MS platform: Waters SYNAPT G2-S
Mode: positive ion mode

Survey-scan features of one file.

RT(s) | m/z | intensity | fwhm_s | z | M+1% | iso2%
1125 | 354.2848 | 6.8e2 | 172 | - | - | -
1125 | 429.2408 | 6.7e2 | 115 | - | - | -
1125 | 584.4715 | 5.8e2 | 111 | - | - | -
1125 | 796.7358 | 5.6e2 | 115 | - | - | -
1125 | 324.2311 | 4.9e2 | 49 | - | - | -
1125 | 103.9561 | 4.9e2 | 54 | - | - | -
1125 | 272.2580 | 4.0e2 | 61 | - | - | -
1129 | 409.2848 | 8.5e2 | 69 | - | - | -
1129 | 495.2646 | 7.5e2 | 65 | - | - | -
1129 | 696.4361 | 6.8e2 | 127 | - | - | -
1129 | 696.6519 | 6.7e2 | 50 | - | - | -
1129 | 221.1155 | 5.1e2 | 90 | - | - | -
1129 | 292.1919 | 5.0e2 | 66 | - | - | -
1129 | 315.1791 | 4.7e2 | 79 | - | - | -
1129 | 702.4141 | 4.5e2 | 37 | - | - | -
1129 | 849.7713 | 4.1e2 | 32 | - | - | -
1133 | 184.1808 | 1.6e3 | 118 | - | - | -
1133 | 170.1652 | 1.4e3 | 83 | - | - | -
1133 | 239.1488 | 9.0e2 | 54 | - | - | -
1133 | 234.1848 | 8.9e2 | 54 | - | - | -
1133 | 607.3920 | 8.8e2 | 32 | - | - | -
1133 | 212.1648 | 6.4e2 | 144 | - | - | -
1133 | 220.1699 | 6.1e2 | 267 | - | - | -
1133 | 690.1998 | 5.7e2 | 49 | - | - | -
1133 | 164.1071 | 5.5e2 | 29 | - | - | -
1133 | 760.5798 | 5.4e2 | 61 | - | - | -
1133 | 365.2779 | 4.5e2 | 17 | - | - | -
1133 | 839.6235 | 4.2e2 | 20 | - | - | -
1138 | 307.2009 | 1.1e3 | 184 | - | - | -
1138 | 320.2931 | 8.4e2 | 194 | - | - | -
1138 | 308.0253 | 5.1e2 | 110 | - | - | -
1138 | 685.4346 | 4.8e2 | 29 | - | - | -
1138 | 678.4797 | 4.6e2 | 29 | - | - | -
1141 | 182.1733 | 7.8e2 | 287 | - | - | -
1141 | 251.0470 | 6.5e2 | 209 | - | - | -
1141 | 270.3148 | 5.7e2 | 196 | - | - | -
1141 | 195.1128 | 5.2e2 | 79 | - | - | -
1141 | 451.3615 | 4.3e2 | 32 | - | - | -
1141 | 735.5159 | 3.7e2 | 37 | - | - | -
1146 | 343.2948 | 1.2e3 | 267 | - | - | -
1146 | 631.1088 | 8.4e2 | 69 | - | - | -
1146 | 363.3116 | 7.3e2 | 25 | - | - | -
1146 | 399.3574 | 6.5e2 | 233 | - | - | -
1146 | 264.1954 | 6.0e2 | 69 | - | - | -
1146 | 153.0911 | 5.7e2 | 83 | - | - | -
1146 | 290.1745 | 5.4e2 | 140 | - | - | -
1146 | 349.3248 | 5.1e2 | 29 | - | - | -
1146 | 401.2674 | 5.1e2 | 29 | - | - | -
1146 | 110.0714 | 4.6e2 | 83 | - | - | -
1146 | 838.2418 | 4.6e2 | 61 | - | - | -
1146 | 829.6555 | 4.2e2 | 24 | - | - | -
1150 | 614.1873 | 1.2e3 | 66 | - | - | -
1150 | 182.1904 | 1.0e3 | 186 | - | - | -
1150 | 786.5973 | 8.5e2 | 90 | - | - | -
1150 | 269.2660 | 7.9e2 | 226 | - | - | -
1150 | 841.6690 | 6.5e2 | 61 | - | - | -
1150 | 824.7703 | 6.4e2 | 122 | - | - | -
1150 | 793.6717 | 6.2e2 | 74 | - | - | -
1150 | 355.2177 | 5.0e2 | 110 | - | - | -
1150 | 194.1178 | 4.8e2 | 57 | - | - | -
1150 | 575.4993 | 4.1e2 | 24 | - | - | -
1150 | 335.1258 | 4.1e2 | 29 | - | - | -
1153 | 845.6939 | 9.8e2 | 90 | - | - | -
1153 | 669.6177 | 6.3e2 | 86 | - | - | -
1153 | 820.7389 | 6.1e2 | 78 | - | - | -
1153 | 281.1000 | 5.6e2 | 73 | - | - | -
1153 | 792.6634 | 4.7e2 | 46 | - | - | -
1153 | 193.0352 | 4.3e2 | 118 | - | - | -
1153 | 224.0618 | 4.2e2 | 41 | - | - | -
1158 | 309.1899 | 5.9e2 | 74 | - | - | -
1158 | 706.1412 | 5.6e2 | 34 | - | - | -
1158 | 224.1759 | 5.5e2 | 37 | - | - | -
1162 | 723.5040 | 1.2e3 | 22 | - | - | -
1162 | 210.1574 | 9.3e2 | 270 | - | - | -
1162 | 787.6128 | 6.1e2 | 49 | - | - | -
1162 | 773.5813 | 5.0e2 | 34 | - | - | -
1162 | 379.1942 | 4.4e2 | 37 | - | - | -
1162 | 228.2311 | 4.1e2 | 46 | - | - | -
1162 | 293.1857 | 3.9e2 | 32 | - | - | -
1162 | 848.7765 | 3.9e2 | 34 | - | - | -
1167 | 176.8754 | 1.4e3 | 57 | - | - | -
1167 | 837.2327 | 1.4e3 | 66 | - | - | -
1167 | 556.4416 | 6.4e2 | 90 | - | - | -
1167 | 313.3180 | 5.8e2 | 32 | - | - | -
1167 | 388.2542 | 5.5e2 | 49 | - | - | -
1167 | 431.3909 | 5.3e2 | 69 | - | - | -
1167 | 764.5429 | 4.9e2 | 57 | - | - | -
1167 | 635.4099 | 4.7e2 | 42 | - | - | -
1167 | 285.2903 | 4.6e2 | 34 | - | - | -
1167 | 435.3672 | 4.5e2 | 37 | - | - | -
1170 | 781.1480 | 2.1e3 | 107 | - | - | -
1170 | 371.2301 | 1.2e3 | 16 | - | - | -
1170 | 349.1812 | 8.8e2 | 62 | - | - | -
1170 | 459.2773 | 8.0e2 | 135 | - | - | -
1170 | 318.2786 | 7.1e2 | 132 | - | - | -
1170 | 309.1849 | 6.0e2 | 42 | - | - | -
1170 | 752.6342 | 5.8e2 | 102 | - | - | -
1170 | 614.4847 | 5.5e2 | 57 | - | - | -
1170 | 165.1395 | 4.2e2 | 81 | - | - | -
1170 | 753.2444 | 4.1e2 | 37 | - | - | -
1175 | 375.2143 | 1.1e3 | 57 | - | - | -
1175 | 322.7137 | 7.6e2 | 201 | - | - | -
1175 | 794.7141 | 6.1e2 | 37 | - | - | -
1175 | 327.0760 | 6.0e2 | 44 | - | - | -
1175 | 633.1112 | 4.9e2 | 32 | - | - | -
1178 | 143.1184 | 5.2e2 | 46 | - | - | -
1178 | 260.7606 | 4.8e2 | 147 | - | - | -
1178 | 252.1954 | 4.4e2 | 57 | - | - | -
1178 | 789.6081 | 4.3e2 | 46 | - | - | -
1178 | 839.6257 | 4.1e2 | 32 | - | - | -
1178 | 461.1984 | 3.9e2 | 25 | - | - | -
1178 | 151.0970 | 3.7e2 | 46 | - | - | -
1182 | 483.1776 | 7.7e2 | 165 | - | - | -
1182 | 520.3276 | 7.4e2 | 29 | - | - | -
1182 | 389.3962 | 4.1e2 | 57 | - | - | -
1182 | 334.6923 | 4.1e2 | 115 | - | - | -
1182 | 428.3695 | 4.0e2 | 32 | - | - | -
1187 | 250.1916 | 8.9e2 | 152 | - | - | -
1187 | 816.6388 | 7.0e2 | 169 | - | - | -
1187 | 212.2009 | 6.5e2 | 181 | - | - | -
1187 | 470.5777 | 6.2e2 | 218 | - | - | -
1187 | 136.0622 | 5.0e2 | 218 | - | - | -
1187 | 259.2794 | 4.8e2 | 37 | - | - | -
1187 | 329.1931 | 4.6e2 | 86 | - | - | -
1187 | 324.2320 | 3.2e2 | 34 | - | - | -
1190 | 213.2416 | 6.4e2 | 29 | - | - | -
1190 | 452.6061 | 6.4e2 | 118 | - | - | -
1190 | 313.3220 | 5.7e2 | 61 | - | - | -
1190 | 358.0704 | 5.6e2 | 34 | - | - | -
1190 | 162.0923 | 4.4e2 | 41 | - | - | -
1190 | 638.6061 | 3.7e2 | 29 | - | - | -
1195 | 631.1164 | 8.6e2 | 81 | - | - | -
1195 | 608.3906 | 7.4e2 | 57 | - | - | -
1195 | 336.6902 | 5.9e2 | 73 | - | - | -
1195 | 761.3874 | 5.8e2 | 62 | - | - | -
1195 | 335.1229 | 5.8e2 | 71 | - | - | -
1195 | 285.1390 | 5.4e2 | 123 | - | - | -
1195 | 366.4087 | 4.7e2 | 49 | - | - | -
1195 | 331.1519 | 4.1e2 | 29 | - | - | -
1195 | 836.7614 | 3.7e2 | 37 | - | - | -
1199 | 320.7161 | 1.0e3 | 184 | - | - | -
1199 | 564.3585 | 8.5e2 | 246 | - | - | -
1199 | 552.6380 | 7.2e2 | 29 | - | - | -
1199 | 211.1812 | 6.5e2 | 156 | - | - | -
1199 | 328.2084 | 6.0e2 | 106 | - | - | -
1199 | 454.6045 | 5.6e2 | 169 | - | - | -
1199 | 304.7407 | 5.5e2 | 20 | - | - | -
1199 | 603.5342 | 5.3e2 | 32 | - | - | -
1199 | 543.1281 | 4.1e2 | 32 | - | - | -
1199 | 658.5085 | 3.8e2 | 25 | - | - | -
1199 | 804.6047 | 3.7e2 | 16 | - | - | -
1199 | 709.1266 | 3.3e2 | 29 | - | - | -
1204 | 487.5045 | 1.4e3 | 127 | - | - | -
1204 | 632.1111 | 7.7e2 | 49 | - | - | -
1204 | 290.2066 | 5.2e2 | 37 | - | - | -
1204 | 184.0736 | 5.2e2 | 20 | - | - | -
1204 | 827.6472 | 4.8e2 | 41 | - | - | -
1204 | 746.5545 | 4.6e2 | 41 | - | - | -
1204 | 308.2169 | 4.6e2 | 41 | - | - | -
1204 | 688.4790 | 3.4e2 | 24 | - | - | -
1204 | 748.5452 | 3.3e2 | 20 | - | - | -
1207 | 495.2658 | 7.2e2 | 106 | - | - | -
1207 | 472.5761 | 6.2e2 | 44 | - | - | -
1207 | 144.1024 | 5.4e2 | 24 | - | - | -
1207 | 271.1521 | 5.4e2 | 115 | - | - | -
1207 | 308.2305 | 5.3e2 | 41 | - | - | -
1207 | 166.1343 | 5.2e2 | 83 | - | - | -
1207 | 549.4838 | 4.9e2 | 74 | - | - | -
1207 | 615.1796 | 4.5e2 | 45 | - | - | -
1207 | 693.4462 | 4.3e2 | 45 | - | - | -
1207 | 477.3024 | 3.9e2 | 25 | - | - | -
1207 | 208.1332 | 3.6e2 | 66 | - | - | -
1211 | 752.2332 | 2.6e3 | 238 | - | - | -
1211 | 129.1027 | 8.2e2 | 41 | - | - | -
1211 | 732.5464 | 6.7e2 | 45 | - | - | -
1211 | 354.2847 | 5.0e2 | 49 | - | - | -
1211 | 841.6551 | 4.8e2 | 42 | - | - | -
1211 | 223.0641 | 4.8e2 | 41 | - | - | -
1211 | 760.5678 | 4.7e2 | 53 | - | - | -
1211 | 570.5953 | 4.7e2 | 54 | - | - | -
1211 | 782.7202 | 4.7e2 | 81 | - | - | -
1211 | 450.6111 | 3.6e2 | 57 | - | - | -
1216 | 722.5022 | 3.2e3 | 29 | - | - | -
1216 | 283.1737 | 9.1e2 | 69 | - | - | -
1216 | 309.2129 | 6.3e2 | 32 | - | - | -
1216 | 246.1244 | 5.5e2 | 50 | - | - | -
1216 | 731.1238 | 5.2e2 | 37 | - | - | -
1216 | 441.3219 | 4.2e2 | 41 | - | - | -
1219 | 347.1816 | 1.2e3 | 71 | - | - | -
1219 | 170.1286 | 1.1e3 | 57 | - | - | -
1219 | 238.1792 | 5.9e2 | 24 | - | - | -
1219 | 570.4562 | 5.6e2 | 44 | - | - | -
1219 | 820.7365 | 4.3e2 | 57 | - | - | -
1219 | 457.2982 | 4.3e2 | 54 | - | - | -
1219 | 633.1078 | 3.8e2 | 24 | - | - | -
1219 | 794.7197 | 3.8e2 | 24 | - | - | -
1219 | 223.1797 | 3.8e2 | 32 | - | - | -
1224 | 111.0919 | 1.5e3 | 49 | - | - | -
1224 | 708.1298 | 7.7e2 | 169 | - | - | -
1224 | 318.7190 | 7.3e2 | 139 | - | - | -
